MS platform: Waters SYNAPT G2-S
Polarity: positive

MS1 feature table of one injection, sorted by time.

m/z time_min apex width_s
116.1074 4.73 4.9e3 12
309.0482 4.73 2.6e3 21
465.3453 4.73 1.2e3 21
291.0482 4.81 4.4e3 38
540.2166 4.81 3.7e3 22
175.0016 4.81 3.2e3 33
326.3775 4.81 2.1e3 253
661.2648 4.81 2.1e3 17
346.3098 4.81 1.4e3 122
574.3140 4.81 1.1e3 38
306.3059 4.81 1.1e3 121
167.1546 4.81 8.8e2 21
170.1654 4.81 7.5e2 17
592.2621 4.88 5.3e3 24
176.1280 4.88 5.1e3 21
611.1844 4.88 2.7e3 88
228.1018 4.88 1.7e3 21
646.1913 4.88 1.7e3 17
551.6299 4.88 1.6e3 182
224.1290 4.88 1.2e3 33
487.5056 4.88 8.9e2 26
721.5037 4.96 6.6e3 93
751.2294 4.96 3.2e3 88
465.2396 4.96 2.6e3 29
302.1957 4.96 2.4e3 26
293.2259 4.96 1.9e3 29
616.3226 4.96 1.7e3 24
632.4015 4.96 1.5e3 21
371.3266 4.96 1.4e3 62
149.1072 4.96 1.1e3 21
139.1232 4.96 1.1e3 83
608.3854 4.96 1.0e3 37
400.2698 4.96 8.5e2 16
332.2426 5.02 7.9e3 24
385.2727 5.02 7.7e3 33
640.4001 5.02 4.1e3 21
311.2364 5.02 2.9e3 34
324.3255 5.02 2.9e3 67
297.2163 5.02 1.8e3 47
678.3594 5.02 1.5e3 55
243.1345 5.02 1.3e3 16
152.0572 5.08 8.0e3 21
508.3018 5.08 7.8e3 26
758.5658 5.08 5.7e3 26
596.2979 5.08 5.1e3 33
564.2661 5.08 4.8e3 29
391.2827 5.08 4.5e3 21
106.0503 5.08 4.4e3 29
563.2630 5.08 3.9e3 38
336.0700 5.08 3.1e3 21
806.5677 5.08 3.1e3 33
203.1029 5.08 2.6e3 16
225.1241 5.08 2.4e3 26
113.0347 5.08 2.2e3 16
216.0864 5.08 2.2e3 16
127.0622 5.08 1.9e3 16
206.1175 5.08 1.8e3 21
371.2265 5.08 1.3e3 76
631.3451 5.16 7.9e3 29
209.1536 5.16 7.5e3 21
445.2340 5.16 6.8e3 26
528.2700 5.16 6.7e3 25
297.1229 5.16 6.3e3 12
335.2362 5.16 5.8e3 26
315.1335 5.16 5.5e3 26
584.2370 5.16 5.0e3 21
389.2685 5.16 3.9e3 12
201.1124 5.16 3.7e3 21
310.2007 5.16 3.7e3 38
314.1488 5.16 3.7e3 25
205.0831 5.16 3.0e3 17
760.5787 5.16 2.9e3 38
308.1852 5.16 2.5e3 88
568.2628 5.16 2.4e3 29
252.1711 5.16 2.2e3 29
341.2475 5.16 2.1e3 17
512.3320 5.16 1.9e3 29
325.2117 5.16 1.9e3 50
311.2015 5.16 1.8e3 42
503.1059 5.16 1.7e3 220
189.1350 5.16 1.7e3 29
145.1016 5.16 1.7e3 33
173.1323 5.16 1.6e3 47
247.0941 5.16 1.6e3 21
226.1440 5.16 1.4e3 21
119.0865 5.16 1.4e3 50
195.1155 5.16 1.4e3 26
131.0858 5.16 1.3e3 37
133.1018 5.16 1.3e3 97
315.1090 5.16 1.2e3 16
602.3411 5.16 1.2e3 26
427.3202 5.16 1.2e3 64
328.2088 5.16 1.0e3 33
266.9982 5.16 9.4e2 29
250.0934 5.16 9.3e2 24
120.0812 5.22 7.5e3 17
703.3066 5.22 6.7e3 21
463.3033 5.22 5.9e3 21
682.3771 5.22 5.3e3 29
265.1118 5.22 3.5e3 37
647.3384 5.22 3.0e3 30
680.3604 5.22 2.9e3 21
671.3382 5.22 2.9e3 25
437.3049 5.22 2.7e3 25
613.3354 5.22 2.4e3 25
786.5986 5.22 2.3e3 42
253.1932 5.22 1.7e3 43
271.2043 5.22 1.6e3 72
175.1482 5.22 1.5e3 47
359.2566 5.22 1.5e3 55
100.0764 5.22 1.3e3 33
416.2999 5.22 1.3e3 38
673.3452 5.22 1.3e3 43
430.0878 5.22 1.2e3 156
187.1478 5.22 1.2e3 62
207.0327 5.22 1.2e3 88
161.1329 5.22 1.0e3 83
169.1004 5.22 8.9e2 29
627.2914 5.30 5.8e3 26
268.2630 5.30 5.1e3 67
688.3408 5.30 4.7e3 45
361.0993 5.30 3.5e3 12
524.2962 5.30 3.4e3 17
330.2268 5.30 3.4e3 34
343.2952 5.30 2.1e3 67
327.1993 5.30 1.5e3 100
688.1986 5.30 1.3e3 59
553.2926 5.30 1.1e3 21
212.2010 5.30 8.5e2 59
221.0589 5.37 7.7e3 17
562.3249 5.37 7.2e3 17
688.3466 5.37 5.6e3 33
796.5230 5.37 5.0e3 26
421.2701 5.37 4.9e3 25
544.2644 5.37 4.8e3 17
582.2959 5.37 4.5e3 38
381.2503 5.37 3.0e3 16
634.2541 5.37 2.7e3 33
629.3052 5.37 2.6e3 22
321.0587 5.37 2.3e3 17
601.3320 5.37 2.1e3 21
203.1792 5.37 1.8e3 16
420.1848 5.37 1.7e3 16
845.6916 5.37 1.5e3 21
409.2795 5.37 1.4e3 25
147.1171 5.37 1.2e3 47
552.3094 5.37 1.1e3 45
314.0913 5.37 1.1e3 16
184.1811 5.37 9.9e2 100
363.2874 5.45 7.6e3 25
681.2377 5.45 7.4e3 16
317.0627 5.45 7.3e3 16
644.3734 5.45 6.4e3 16
441.2387 5.45 5.8e3 33
642.3584 5.45 5.8e3 21
155.0108 5.45 5.4e3 21
335.0730 5.45 5.3e3 25
258.1697 5.45 4.3e3 34
429.3196 5.45 3.4e3 21
436.1573 5.45 3.2e3 21
665.3424 5.45 2.5e3 34
343.2619 5.45 1.8e3 30
464.2823 5.45 1.6e3 26
181.1700 5.45 1.6e3 93
443.2514 5.45 1.4e3 16
259.1711 5.45 1.4e3 26
664.4555 5.45 1.3e3 118
301.2136 5.45 1.2e3 64
342.0176 5.45 1.2e3 117
763.2188 5.45 1.0e3 46
628.3222 5.45 9.6e2 46
415.2549 5.45 8.8e2 45
307.2014 5.45 8.4e2 59
640.3431 5.51 2.8e3 12
302.0626 5.51 2.8e3 29
522.2816 5.51 2.6e3 26
318.2262 5.51 2.6e3 16
322.2117 5.51 2.5e3 67
133.0864 5.51 1.3e3 88
134.0604 5.51 1.2e3 21
305.1568 5.51 1.2e3 45
152.0707 5.51 1.1e3 21
184.1701 5.51 1.1e3 71
245.2268 5.51 9.8e2 29
149.0235 5.51 9.5e2 59
173.0922 5.57 4.0e3 21
160.1335 5.57 2.8e3 21
601.2736 5.57 2.8e3 16
135.0921 5.57 2.4e3 17
296.2944 5.57 2.3e3 72
551.3029 5.57 2.1e3 33
532.2995 5.57 1.6e3 29
348.3256 5.57 1.5e3 146
286.0897 5.57 1.4e3 16
406.3771 5.57 1.3e3 42
387.2527 5.57 1.3e3 64
172.0586 5.57 1.1e3 21
273.1669 5.57 9.0e2 58
237.1964 5.57 8.8e2 50
199.1805 5.57 8.5e2 21
